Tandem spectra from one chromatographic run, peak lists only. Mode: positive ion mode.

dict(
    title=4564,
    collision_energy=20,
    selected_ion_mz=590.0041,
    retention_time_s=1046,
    x=[104.993,186.996,254.982,268.998,270.000,351.002,418.990,433.005,500.991,515.011],
    abundance=[0.21,0.32,0.13,1.00,0.06,0.11,0.13,0.33,0.16,0.28]
)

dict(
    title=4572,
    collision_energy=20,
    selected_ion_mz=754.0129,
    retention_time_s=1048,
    x=[104.992,186.997,254.982,268.998,270.002,351.001,418.989,433.006,434.009,500.995,501.996,515.010,516.012,582.996,597.013,664.995,679.016,747.002],
    abundance=[0.12,0.14,0.09,1.00,0.06,0.16,0.19,0.76,0.17,0.38,0.05,0.92,0.13,0.07,0.20,0.12,0.15,0.07]
)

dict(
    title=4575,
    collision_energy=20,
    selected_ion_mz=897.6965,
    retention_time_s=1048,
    x=[268.999,433.006,515.009,516.014,597.013,679.018,761.024,843.023],
    abundance=[0.62,0.47,1.00,0.18,0.32,0.28,0.20,0.21]
)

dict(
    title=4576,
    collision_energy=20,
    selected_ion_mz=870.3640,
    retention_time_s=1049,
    x=[268.998,418.989,433.005,500.993,515.010,516.011,597.010,679.015,761.021,843.024],
    abundance=[0.65,0.11,0.57,0.16,1.00,0.18,0.37,0.32,0.16,0.16]
)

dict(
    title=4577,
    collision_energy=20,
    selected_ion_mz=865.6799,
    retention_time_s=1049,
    x=[186.997,268.999,418.988,433.004,500.993,515.010,516.015,597.014,679.014,761.022,843.021],
    abundance=[0.16,0.75,0.12,0.72,0.17,1.00,0.18,0.33,0.36,0.19,0.18]
)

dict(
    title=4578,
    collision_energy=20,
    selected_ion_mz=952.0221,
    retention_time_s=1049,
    x=[268.998,433.005,515.011,597.016,679.017,761.017,843.028],
    abundance=[0.49,0.74,1.00,0.31,0.38,0.21,0.31]
)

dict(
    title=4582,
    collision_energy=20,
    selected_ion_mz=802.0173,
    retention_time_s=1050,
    x=[186.996,268.998,270.002,351.002,433.006,434.011,515.009,516.011,597.012,598.017,679.015,680.022,761.023],
    abundance=[0.10,0.49,0.05,0.12,0.62,0.07,1.00,0.14,0.35,0.06,0.27,0.05,0.15]
)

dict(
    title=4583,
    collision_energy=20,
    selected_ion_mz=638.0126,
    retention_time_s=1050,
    x=[104.992,186.996,268.998,270.001,351.002,433.005,434.009,515.008,516.013,597.011],
    abundance=[0.19,0.29,1.00,0.07,0.13,0.62,0.07,0.59,0.08,0.18]
)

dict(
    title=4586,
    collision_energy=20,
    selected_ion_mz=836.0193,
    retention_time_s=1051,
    x=[186.997,254.985,268.999,351.002,418.989,433.006,434.010,500.995,515.009,516.013,582.998,597.012,598.016,665.001,679.014,747.004,761.021,829.009],
    abundance=[0.12,0.06,0.61,0.17,0.12,0.72,0.12,0.23,1.00,0.16,0.13,0.30,0.07,0.14,0.31,0.13,0.17,0.14]
)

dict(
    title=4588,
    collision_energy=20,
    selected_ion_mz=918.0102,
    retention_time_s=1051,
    x=[268.998,351.004,418.989,433.006,500.994,515.010,516.014,582.998,597.011,598.021,664.999,679.012,680.022,747.001,761.019,829.006,843.021],
    abundance=[0.47,0.12,0.11,0.67,0.24,1.00,0.16,0.13,0.38,0.08,0.19,0.35,0.08,0.11,0.23,0.19,0.33]
)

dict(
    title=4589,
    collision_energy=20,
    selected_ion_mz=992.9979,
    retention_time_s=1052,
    x=[268.999,433.005,500.987,515.008,597.008,664.997,679.017,747.002,761.019,829.005,843.019,993.005],
    abundance=[0.30,0.29,0.21,1.00,0.22,0.58,0.66,0.26,0.25,0.47,0.28,0.74]
)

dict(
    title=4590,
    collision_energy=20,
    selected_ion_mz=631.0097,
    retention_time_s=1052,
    x=[104.993,186.996,254.983,268.999,270.003,351.003,418.990,433.005,434.011,500.994,515.008,516.014,582.994,597.010],
    abundance=[0.18,0.23,0.15,1.00,0.07,0.11,0.11,0.41,0.05,0.17,0.31,0.05,0.08,0.10]
)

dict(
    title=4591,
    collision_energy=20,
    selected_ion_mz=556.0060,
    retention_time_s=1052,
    x=[104.993,186.996,268.998,270.002,351.002,433.005,434.008,515.009],
    abundance=[0.35,0.44,1.00,0.07,0.09,0.38,0.04,0.31]
)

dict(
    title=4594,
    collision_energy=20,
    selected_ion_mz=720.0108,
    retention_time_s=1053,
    x=[104.993,186.996,268.998,270.002,351.002,433.006,434.010,515.009,516.012,597.013,598.015,679.015],
    abundance=[0.09,0.18,1.00,0.06,0.17,0.83,0.11,0.91,0.11,0.27,0.04,0.17]
)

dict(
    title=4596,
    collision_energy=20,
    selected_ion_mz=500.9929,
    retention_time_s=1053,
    x=[104.993,172.980,186.996,254.983,268.998,270.002,336.987,351.002,418.991,433.005],
    abundance=[0.57,0.10,0.74,0.36,1.00,0.05,0.07,0.10,0.27,0.22]
)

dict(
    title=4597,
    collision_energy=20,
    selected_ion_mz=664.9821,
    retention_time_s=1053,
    x=[104.993,186.996,254.983,268.998,270.002,336.988,351.002,418.990,433.006,434.012,500.993,501.998,515.010,516.010,582.999,597.010],
    abundance=[0.06,0.15,0.27,1.00,0.08,0.07,0.20,0.28,0.44,0.04,0.65,0.11,0.48,0.06,0.09,0.05]
)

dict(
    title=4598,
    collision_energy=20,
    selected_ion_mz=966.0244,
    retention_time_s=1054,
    x=[268.999,351.004,433.007,515.008,516.017,597.011,598.019,679.016,680.023,761.019,762.025,843.023,844.025,925.025,926.025,966.033],
    abundance=[0.22,0.06,0.41,1.00,0.13,0.49,0.06,0.46,0.09,0.29,0.07,0.36,0.09,0.23,0.08,0.10]
)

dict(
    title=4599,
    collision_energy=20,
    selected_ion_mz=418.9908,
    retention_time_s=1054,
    x=[90.976,104.993,172.980,186.996,254.982,268.998],
    abundance=[0.09,1.00,0.10,0.48,0.33,0.43]
)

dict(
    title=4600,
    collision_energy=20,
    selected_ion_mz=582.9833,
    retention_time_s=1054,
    x=[104.993,172.981,186.996,254.983,268.998,270.001,351.002,418.990,419.992,433.005,500.993,501.996,515.010],
    abundance=[0.18,0.04,0.35,0.32,1.00,0.07,0.06,0.33,0.06,0.35,0.30,0.04,0.14]
)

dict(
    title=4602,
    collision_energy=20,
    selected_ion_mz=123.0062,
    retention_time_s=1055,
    x=[81.031],
    abundance=[1.00]
)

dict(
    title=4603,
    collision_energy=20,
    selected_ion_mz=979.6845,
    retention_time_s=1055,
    x=[268.999,433.005,515.010,597.011,679.018,761.022,843.026],
    abundance=[0.47,0.79,1.00,0.43,0.37,0.34,0.28]
)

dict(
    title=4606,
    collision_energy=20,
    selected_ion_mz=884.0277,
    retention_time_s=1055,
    x=[268.998,351.001,433.005,434.007,515.009,516.014,597.012,598.017,679.014,680.022,761.017,762.023,843.022,844.023],
    abundance=[0.30,0.09,0.47,0.09,1.00,0.12,0.38,0.07,0.32,0.07,0.25,0.05,0.23,0.05]
)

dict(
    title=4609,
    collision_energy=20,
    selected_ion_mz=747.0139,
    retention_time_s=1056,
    x=[186.995,254.983,268.999,270.001,351.001,418.989,433.006,434.007,500.991,501.995,515.009,516.014,582.995,583.995,597.015,665.001,679.009,747.003],
    abundance=[0.11,0.20,0.91,0.11,0.17,0.52,1.00,0.13,0.51,0.08,0.52,0.09,0.53,0.10,0.29,0.21,0.07,0.38]
)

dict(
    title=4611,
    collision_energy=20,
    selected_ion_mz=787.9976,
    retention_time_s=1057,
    x=[186.996,268.998,351.000,433.005,434.006,500.996,515.008,516.013,597.014,679.014,761.020],
    abundance=[0.14,0.86,0.15,0.78,0.10,0.11,1.00,0.14,0.28,0.17,0.14]
)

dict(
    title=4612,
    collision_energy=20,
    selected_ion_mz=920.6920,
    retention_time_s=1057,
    x=[268.998,351.004,433.006,434.009,500.993,515.009,516.011,597.011,598.013,665.003,679.013,680.021,761.017,762.017,829.006,843.021,844.019],
    abundance=[0.26,0.06,0.49,0.06,0.06,1.00,0.10,0.45,0.07,0.05,0.38,0.07,0.31,0.05,0.06,0.27,0.04]
)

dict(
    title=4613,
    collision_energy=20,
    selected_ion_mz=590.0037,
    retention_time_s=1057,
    x=[104.993,186.996,254.983,268.998,270.003,351.002,418.989,433.007,434.009,500.993,515.010,516.011,582.998],
    abundance=[0.23,0.36,0.15,1.00,0.09,0.11,0.14,0.44,0.05,0.16,0.29,0.05,0.07]
)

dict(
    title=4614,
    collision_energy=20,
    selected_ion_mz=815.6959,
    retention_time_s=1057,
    x=[186.995,268.998,351.002,433.005,434.007,515.009,516.015,597.014,679.011],
    abundance=[0.11,0.76,0.14,0.72,0.11,1.00,0.13,0.31,0.26]
)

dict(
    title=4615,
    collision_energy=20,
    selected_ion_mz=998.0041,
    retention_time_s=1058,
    x=[268.999,433.007,500.993,515.008,516.014,597.008,679.017,746.995,761.020,829.002,843.021,911.007,925.029,993.013],
    abundance=[0.40,0.58,0.22,1.00,0.17,0.43,0.42,0.15,0.23,0.17,0.33,0.14,0.16,0.14]
)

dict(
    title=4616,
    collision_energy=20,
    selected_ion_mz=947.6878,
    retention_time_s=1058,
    x=[268.998,433.005,515.008,597.015,679.015,761.020,843.026,925.025],
    abundance=[0.31,0.51,1.00,0.30,0.39,0.22,0.28,0.14]
)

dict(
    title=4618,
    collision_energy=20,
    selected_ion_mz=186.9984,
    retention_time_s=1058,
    x=[104.993],
    abundance=[1.00]
)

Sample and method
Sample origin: Homo sapiens
MS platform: Bruker Impact II QqTOF
Study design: Serum metabolomics of adults with NAFLD-related cirrhosis, grouped as compensated or decompensated at baseline. The study asks whether serum metabolic signatures support gut microbial signatures of hepatic decompensation.
Preparation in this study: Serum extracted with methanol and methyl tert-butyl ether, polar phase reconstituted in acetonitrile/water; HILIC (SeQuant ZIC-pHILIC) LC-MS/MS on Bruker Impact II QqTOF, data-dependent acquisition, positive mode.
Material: serum
Clinical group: decompensated NAFLD-related cirrhosis
Method: HILIC; SeQuant ZIC-pHILIC Column; Bruker Impact II QqTOF
This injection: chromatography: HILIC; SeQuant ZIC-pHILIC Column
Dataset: Cirrhosis-related metabolomics study
Repository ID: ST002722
